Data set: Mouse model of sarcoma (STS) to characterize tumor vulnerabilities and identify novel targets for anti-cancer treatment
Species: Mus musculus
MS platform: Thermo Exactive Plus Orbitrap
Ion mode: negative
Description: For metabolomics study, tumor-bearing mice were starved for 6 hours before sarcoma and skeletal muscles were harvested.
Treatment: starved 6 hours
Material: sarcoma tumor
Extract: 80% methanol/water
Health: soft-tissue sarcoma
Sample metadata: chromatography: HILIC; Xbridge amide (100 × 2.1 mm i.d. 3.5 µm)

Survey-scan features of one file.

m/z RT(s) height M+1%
535.154 326 3.7e4 -
90.845 326 3.0e4 -
365.051 326 9.5e3 -
305.047 326 8.2e3 -
90.734 327 8.3e4 -
790.620 327 3.1e4 -
802.564 327 2.4e4 -
92.025 327 1.4e4 -
157.123 328 1.4e5 -
159.103 328 2.2e4 -
715.515 328 9.5e3 -
182.032 330 4.8e4 8
742.538 331 1.6e4 -
139.026 334 1.0e4 -
170.057 334 9.5e3 -
150.042 335 6.3e4 -
116.035 335 1.5e4 -
221.093 335 8.2e3 -
137.036 337 3.7e4 -
144.103 338 2.4e4 -
93.046 338 1.8e4 -
791.623 338 9.8e3 -
789.617 340 6.6e4 -
101.061 340 5.8e4 7
266.090 340 4.4e4 -
803.568 341 1.2e4 -
740.526 344 2.7e4 45
722.516 345 6.5e4 41
211.001 345 2.3e4 -
328.046 345 1.8e4 -
256.094 345 8.3e3 -
147.066 350 1.9e4 -
143.035 350 9.3e3 -
748.534 351 5.1e4 45
824.585 351 2.1e4 57
850.602 351 1.7e4 61
819.560 351 1.4e4 -
828.577 351 1.1e4 -
93.624 353 1.6e4 -
201.035 354 3.3e4 -
